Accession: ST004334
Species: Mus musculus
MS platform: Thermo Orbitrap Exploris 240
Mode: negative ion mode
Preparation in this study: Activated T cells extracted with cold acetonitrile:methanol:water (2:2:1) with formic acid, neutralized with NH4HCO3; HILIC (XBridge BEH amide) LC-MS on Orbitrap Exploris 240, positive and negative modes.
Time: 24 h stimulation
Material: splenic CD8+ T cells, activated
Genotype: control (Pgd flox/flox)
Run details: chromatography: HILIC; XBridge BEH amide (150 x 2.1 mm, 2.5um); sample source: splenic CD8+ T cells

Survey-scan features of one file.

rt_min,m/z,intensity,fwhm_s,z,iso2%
15.64,144.024,1.3e5,25,-,-
15.64,640.960,1.2e5,16,-,-
15.64,846.969,1.2e5,25,-,-
15.64,764.966,1.1e5,23,-,-
15.64,340.988,1.1e5,38,-,-
15.64,623.983,1.1e5,22,-,-
15.64,726.976,7.6e4,11,-,-
15.66,628.477,7.5e5,22,-,-
15.66,729.976,5.0e5,21,-,-
15.66,681.963,3.8e5,29,-,-
15.66,741.956,2.7e5,21,2,-
15.66,209.004,2.5e5,30,-,-
15.66,616.997,2.1e5,12,-,-
15.66,740.980,2.1e5,25,-,-
15.66,478.974,1.4e5,32,-,-
15.66,545.481,1.3e5,25,-,-
15.66,586.483,1.2e5,24,-,-
15.66,671.934,1.2e5,28,-,-
15.66,628.965,1.2e5,16,-,-
15.66,248.986,1.0e5,32,-,-
15.67,264.016,7.5e5,35,1,-
15.67,774.943,3.4e5,24,-,-
15.67,587.977,2.9e5,21,-,-
15.67,676.993,2.7e5,16,-,-
15.67,710.983,2.6e5,15,-,-
15.67,599.456,2.6e5,25,2,-
15.67,741.004,2.1e5,19,-,-
15.67,967.967,1.9e5,18,1,-
15.67,794.939,1.4e5,24,-,-
15.67,753.937,1.3e5,20,-,-
15.67,928.972,1.2e5,18,-,-
15.67,504.995,1.1e5,16,-,-
15.67,782.929,6.5e4,7,-,-
15.69,669.479,7.5e5,22,-,-
15.69,512.987,6.8e5,23,-,-
15.69,557.953,6.4e5,28,-,-
15.69,305.032,4.9e5,23,-,-
15.69,868.926,4.3e5,28,-,-
15.69,387.038,4.1e5,22,-,-
15.69,821.504,2.6e5,15,-,-
15.69,469.046,1.8e5,19,-,-
15.69,727.520,1.7e5,16,-,-
15.69,635.015,1.5e5,22,-,-
15.69,528.932,1.5e5,32,-,-
15.69,908.919,1.3e5,28,-,-
15.69,305.043,9.6e4,8,-,-
15.69,422.992,9.6e4,12,-,-
15.69,985.511,9.4e4,8,-,-
15.69,551.060,9.2e4,12,-,-
15.69,627.484,9.0e4,6,-,-
15.69,764.941,8.6e4,13,-,-
15.69,620.968,6.7e4,10,-,-
15.69,495.005,6.2e4,8,-,-
15.70,884.957,6.4e5,24,1,-
15.70,533.992,6.1e5,22,-,-
15.70,305.035,5.2e5,25,-,-
15.70,387.041,4.4e5,18,-,-
15.70,815.944,3.7e5,20,-,-
15.70,648.474,3.2e5,20,-,-
15.70,142.012,2.5e5,38,-,-
15.70,592.029,2.4e5,24,-,-
15.70,513.487,1.9e5,13,-,-
15.70,686.519,1.4e5,14,-,-
15.70,685.975,1.4e5,13,-,-
15.70,942.999,1.3e5,18,-,-
15.70,140.978,1.2e5,11,-,-
15.70,850.525,1.1e5,7,-,-
15.72,688.974,8.0e5,20,2,-
15.72,524.967,7.5e5,29,-,-
15.72,291.008,6.3e5,26,-,-
15.72,686.018,3.4e5,14,-,-
15.72,717.044,2.3e5,14,-,-
15.72,874.486,2.1e5,19,-,-
15.72,76.256,1.9e5,12,-,-
15.72,673.029,1.9e5,22,-,-
15.72,387.046,1.9e5,17,-,-
15.72,604.958,1.7e5,16,-,-
15.72,645.017,1.6e5,16,-,-
15.72,96.758,1.6e5,7,-,-
15.72,996.991,1.4e5,11,-,-
15.72,712.935,1.2e5,26,-,-
15.72,717.995,1.1e5,15,-,-
15.72,715.982,1.1e5,10,-,-
15.72,224.016,1.1e5,33,-,-
15.72,799.047,1.1e5,14,-,-
15.72,551.975,9.6e4,22,-,-
15.72,636.995,9.3e4,11,-,-
15.72,75.663,8.9e4,26,-,-
15.72,756.042,8.0e4,5,-,-
15.73,305.012,5.7e5,17,-,-
15.73,657.498,5.6e5,16,-,-
15.73,387.009,4.8e5,17,-,-
15.73,658.977,4.6e5,29,-,-
15.73,739.501,4.0e5,15,-,-
15.73,727.020,3.7e5,15,-,-
15.73,223.014,3.6e5,15,-,-
15.73,966.961,2.9e5,25,-,-
15.73,505.472,2.8e5,25,-,-
15.73,305.038,2.6e5,10,-,-
15.73,886.467,2.1e5,13,2,-
15.73,428.013,1.9e5,29,-,-
15.73,656.956,1.8e5,13,-,-
15.73,652.438,1.6e5,30,-,-
15.73,909.926,1.4e5,15,-,-
15.73,140.986,1.2e5,25,-,-
15.73,623.969,1.1e5,20,-,-
15.73,141.048,1.1e5,25,-,-
15.73,140.982,9.2e4,10,-,-
15.73,554.041,9.2e4,15,-,-
15.73,492.947,8.4e4,11,-,-
15.75,985.010,8.0e5,15,1,8
15.75,616.497,6.7e5,17,-,-
15.75,856.946,3.3e5,7,-,-
15.75,470.024,3.3e5,22,-,-
15.75,914.988,3.1e5,11,2,-
15.75,554.490,3.1e5,21,2,-
15.75,804.464,3.0e5,18,2,-
15.75,780.503,3.0e5,17,2,-
15.75,845.466,2.9e5,18,2,-
15.75,950.929,2.9e5,21,1,-
15.75,553.012,2.8e5,27,-,-
15.75,412.991,2.5e5,31,-,-
15.75,897.947,2.4e5,12,1,-
15.75,331.000,2.0e5,34,-,-
15.75,938.949,2.0e5,18,2,-
15.75,615.953,1.9e5,11,-,-
15.75,944.007,1.5e5,13,2,-
15.75,693.440,1.5e5,27,-,-
15.75,701.456,1.4e5,19,-,-
15.75,857.446,1.4e5,18,-,-
15.75,203.087,1.4e5,12,-,-
15.75,82.112,1.4e5,19,-,-
15.75,592.977,1.2e5,16,-,-
15.75,301.052,1.0e5,8,-,-
15.75,932.028,9.4e4,6,-,-
15.75,579.967,7.8e4,12,-,-
15.75,836.952,7.1e4,8,-,-
15.76,791.983,8.4e5,16,2,-
15.76,471.034,8.0e5,20,-,-
15.76,635.992,6.5e5,17,-,-
15.76,587.476,6.5e5,22,-,-
15.76,879.046,5.7e5,17,1,-
15.76,832.984,5.4e5,15,2,-
15.76,860.996,5.0e5,23,1,33
15.76,528.967,4.5e5,25,-,-
15.76,546.474,4.4e5,25,2,-
15.76,763.462,4.1e5,16,-,-
15.76,873.986,3.9e5,16,-,-
15.76,700.955,3.9e5,25,-,-
15.76,681.459,3.9e5,20,-,-
15.76,768.021,3.9e5,15,2,-
15.76,577.950,3.7e5,29,-,-
15.76,595.492,3.5e5,16,-,-
15.76,70.338,3.2e5,16,-,-
15.76,775.443,2.7e5,18,-,-
15.76,822.983,2.6e5,25,-,-
15.76,659.002,2.6e5,16,-,-
15.76,537.016,2.5e5,17,-,-
15.76,809.023,2.4e5,10,2,-
15.76,73.000,2.4e5,22,-,-
15.76,816.445,2.3e5,8,-,-
15.76,961.048,2.3e5,15,-,-
15.76,534.493,2.3e5,13,-,-
15.76,862.506,2.2e5,9,2,-
15.76,850.025,2.2e5,7,-,-
15.76,782.958,2.1e5,24,2,-
15.76,904.986,1.9e5,20,-,-
15.76,823.960,1.9e5,10,-,-
15.76,927.469,1.6e5,12,-,-
15.76,968.470,1.6e5,6,-,-
15.76,955.989,1.6e5,16,-,-
15.76,891.026,1.4e5,13,-,-
15.76,79.450,1.4e5,14,-,-
15.76,827.924,1.3e5,26,-,-
15.76,771.479,1.2e5,7,-,-
15.76,578.451,1.2e5,13,-,-
15.76,484.466,1.2e5,33,-,-
15.76,979.951,1.1e5,13,-,-
15.76,869.427,1.1e5,14,2,-
15.76,779.960,9.8e4,6,-,-
15.76,642.982,9.2e4,20,-,-
15.76,663.917,9.0e4,11,-,-
15.76,117.259,8.7e4,19,-,-
15.76,832.943,7.4e4,6,-,-
15.78,446.963,7.7e5,25,1,-
15.78,388.021,5.3e5,24,-,-
15.78,698.500,5.0e5,18,2,-
15.78,786.923,4.7e5,30,1,-
15.78,463.969,3.3e5,11,-,-
15.78,566.471,3.0e5,26,-,-
15.78,494.995,2.7e5,29,-,-
15.78,582.968,2.1e5,9,-,-
15.78,603.972,2.0e5,17,-,-
15.78,636.494,1.9e5,24,-,-
15.78,811.978,1.6e5,15,-,-
15.78,541.966,1.6e5,15,-,-
15.78,648.975,1.5e5,19,-,-
15.78,677.496,1.4e5,9,-,-
15.78,686.961,1.2e5,11,-,-
15.78,697.958,1.2e5,20,-,-
15.78,500.964,1.1e5,11,-,-
15.78,672.945,1.1e5,12,-,-
15.78,342.977,1.1e5,16,-,-
15.78,127.997,1.1e5,8,-,-
15.78,664.970,1.1e5,6,-,-
15.78,594.948,1.0e5,8,-,-
15.78,682.964,9.5e4,8,-,-
15.78,692.974,9.2e4,17,-,-
15.78,754.949,9.0e4,12,-,-
15.78,586.932,8.4e4,9,-,-
15.79,692.939,3.7e5,26,-,-
15.79,640.458,3.7e5,26,-,-
15.79,562.970,2.1e5,18,-,-
15.79,610.970,2.0e5,15,-,-
15.79,709.937,1.1e5,11,-,-
15.79,794.967,6.5e4,8,-,-
15.79,696.933,6.5e4,10,-,-
15.81,483.965,4.2e5,31,-,-
15.81,659.953,3.6e5,27,-,-
15.81,610.936,2.9e5,10,-,-
15.81,651.938,2.8e5,17,-,-
15.81,468.945,2.7e5,16,-,-
15.81,346.009,2.2e5,36,-,-
15.81,576.973,2.1e5,31,-,-
15.81,619.453,1.6e5,24,-,-
15.81,630.932,1.5e5,31,-,-
15.81,668.936,1.2e5,11,-,-
15.81,590.942,1.2e5,12,-,-
15.81,892.888,9.2e4,7,-,-
15.81,242.965,7.0e4,8,-,-
15.81,314.969,5.3e4,5,-,-
15.82,638.948,6.3e5,32,-,-
15.82,618.951,5.2e5,26,-,-
15.82,704.920,4.9e5,32,-,-
15.82,475.950,2.6e5,11,-,-
15.82,536.948,2.5e5,8,-,-
15.82,662.909,2.4e5,7,-,-
15.82,744.912,2.1e5,34,1,-
15.82,569.934,2.1e5,6,-,-
15.82,442.963,1.4e5,10,-,-
15.82,589.930,1.3e5,4,-,-
15.82,508.938,7.6e4,12,-,-
15.84,622.917,3.8e5,6,-,-
15.84,495.946,1.8e5,5,-,-
15.84,454.944,1.4e5,5,-,-
15.84,728.882,1.4e5,4,-,-
15.84,264.008,1.2e5,39,-,-
15.84,548.929,1.1e5,4,-,-
15.84,166.984,1.0e5,6,-,-
15.84,548.957,8.3e4,5,-,-
15.84,141.057,5.3e4,3,-,-
15.85,155.002,4.3e5,10,-,-
15.85,556.944,3.9e5,7,-,-
15.85,196.994,3.1e5,4,-,-
15.85,540.913,2.9e5,6,-,-
15.85,474.941,2.6e5,6,-,-
15.85,386.942,2.2e5,11,-,-
15.85,344.957,2.1e5,6,-,-
15.85,494.969,1.8e5,36,-,-
15.85,411.981,1.8e5,28,-,-
15.85,384.949,1.4e5,6,-,-
15.85,580.906,1.4e5,4,-,-
15.85,73.030,1.4e5,93,-,-
15.85,564.874,1.3e5,5,-,-
15.85,646.878,1.3e5,6,-,-
15.85,507.927,1.1e5,5,-,-
15.85,466.953,9.6e4,6,-,-
15.85,470.925,8.2e4,5,-,-
15.85,369.971,7.4e4,5,-,-
15.85,604.867,7.1e4,3,-,-
15.85,614.930,7.1e4,4,-,-
15.85,412.965,5.1e4,3,-,-
15.87,172.958,7.2e5,4,-,-
15.87,310.935,4.7e5,5,-,-
15.87,392.937,3.0e5,5,-,-
15.87,262.955,2.5e5,7,-,-
15.87,458.909,2.4e5,5,-,-
15.87,376.905,2.3e5,5,-,-
15.87,304.940,2.2e5,6,-,-
15.87,258.987,1.7e5,10,-,-
15.87,76.970,1.3e5,20,-,-
15.87,498.902,1.0e5,3,-,-
15.87,388.921,1.0e5,4,-,-
15.87,103.957,9.0e4,8,-,-
15.87,482.870,9.0e4,4,-,-
15.87,149.945,8.7e4,18,-,-
15.87,232.979,8.0e4,4,-,-
15.87,354.923,8.0e4,5,-,-
15.87,232.925,6.8e4,4,-,-
15.87,492.906,6.5e4,5,-,-
15.87,329.980,6.5e4,6,-,-
15.87,588.836,6.4e4,3,-,-
15.87,450.922,6.2e4,4,-,-
15.87,410.903,6.1e4,5,-,-
15.87,173.958,5.3e4,3,-,-
15.87,75.009,4.0e4,15,-,-
15.88,176.984,6.7e5,9,-,-
15.88,228.932,5.2e5,5,-,-
15.88,200.955,3.7e5,14,-,-
15.88,294.904,2.7e5,5,-,-
15.88,144.975,2.2e5,13,-,-
15.88,147.947,2.2e5,20,-,-
15.88,240.947,2.2e5,7,-,-
15.88,334.896,1.6e5,5,-,-
15.88,302.948,1.1e5,5,-,-
15.88,306.919,9.3e4,7,-,-
15.88,206.950,7.7e4,4,-,-
15.88,416.898,7.4e4,4,-,-
15.88,368.918,7.2e4,4,-,-
15.88,346.910,6.2e4,4,-,-
15.88,326.909,4.8e4,4,-,-
15.88,164.978,4.6e4,5,-,-
15.88,612.797,4.5e4,4,-,-
15.88,196.983,4.3e4,7,-,-
15.88,360.969,3.7e4,7,-,-
15.88,438.907,3.7e4,4,-,-
15.88,342.894,3.6e4,24,-,-
15.90,188.939,6.8e5,5,-,-
15.90,78.959,6.2e5,6,-,-
15.90,100.986,2.7e5,19,-,-
15.90,162.960,1.9e5,7,-,-
15.90,220.945,1.3e5,7,-,-
15.90,400.867,1.2e5,6,-,-
15.90,298.932,8.6e4,26,-,-
15.90,286.917,8.0e4,7,-,-
15.90,272.922,7.4e4,7,-,-
15.90,264.908,6.1e4,11,-,-
15.90,641.091,5.7e4,11,1,-
15.90,134.973,5.5e4,24,-,-
15.90,506.832,4.7e4,5,-,-
15.90,330.880,4.6e4,13,-,-
15.90,356.902,4.4e4,4,-,-
15.90,182.989,3.6e4,7,-,-
15.92,114.936,1.3e5,7,-,-
15.92,224.916,9.8e4,24,-,-
15.92,204.913,9.0e4,10,-,-
15.92,198.966,5.7e4,7,-,-
15.92,125.899,4.4e4,6,-,-
15.92,278.932,3.9e4,8,-,-
15.92,127.897,3.8e4,44,-,-
15.92,242.080,3.8e4,18,-,-
15.94,112.986,1.9e5,15,-,-
15.94,436.844,3.8e4,9,-,-
15.97,338.987,6.6e4,102,-,-
15.97,505.988,4.2e4,34,-,-
15.99,194.906,1.9e5,13,-,-
16.04,78.959,6.0e5,11,-,-
16.04,176.936,9.9e4,12,-,-
16.07,155.002,3.2e5,12,-,-
16.07,174.947,1.5e5,13,-,-
16.07,198.918,5.8e4,65,-,-
16.09,125.900,1.6e5,16,-,-
16.09,216.929,1.1e5,68,-,-
16.12,260.892,5.6e4,24,-,-
16.12,238.910,4.9e4,26,-,-
16.18,174.947,1.7e5,7,-,-
16.18,194.906,1.5e5,7,-,-
16.20,125.900,1.6e5,125,-,-
16.20,116.935,5.0e4,66,-,-
16.23,131.082,8.5e4,5,-,-
16.26,89.024,7.0e5,8,-,-
16.26,196.994,1.5e5,19,-,-
16.34,213.086,5.0e5,15,1,-
16.34,171.075,3.0e5,7,1,-
16.34,251.042,3.0e5,16,1,-
16.34,285.155,1.8e5,15,1,-
16.34,215.065,8.5e4,12,1,-
16.34,229.060,7.0e4,18,-,-
16.34,253.078,6.8e4,12,1,-
16.34,227.071,5.9e4,30,-,-
16.34,370.999,5.9e4,18,-,-
16.34,333.045,4.2e4,21,-,-
16.36,119.017,2.7e5,35,-,-
16.36,133.014,1.9e5,44,-,-
16.36,305.048,1.4e5,32,-,-
16.38,121.030,2.5e5,7,-,-
16.38,115.077,4.9e4,35,-,-
16.40,154.062,2.2e5,10,-,-
16.40,112.986,1.5e5,19,-,-
16.51,130.088,7.1e4,78,-,-
16.56,196.994,2.2e5,37,-,-
16.64,194.906,3.7e5,20,-,-
16.64,174.947,2.1e5,28,-,-
16.64,154.948,1.2e5,26,-,-
16.67,191.020,4.6e5,25,-,-
16.70,89.024,8.3e5,9,-,-
16.73,99.006,2.4e5,5,-,-
16.76,119.017,2.3e5,14,-,-
16.79,131.083,6.3e5,11,-,-
16.82,227.691,1.0e5,9,-,-
16.88,191.020,7.2e5,13,-,-
16.88,194.906,6.0e5,14,-,-
16.91,235.954,4.4e4,16,-,-
16.96,174.947,3.1e5,20,-,-
16.99,131.083,8.4e5,6,-,-
16.99,196.994,3.1e5,6,-,-
16.99,154.948,2.0e5,20,-,-
16.99,154.062,1.7e5,18,-,-
16.99,112.986,1.4e5,20,-,-
17.01,119.017,2.8e5,10,-,-
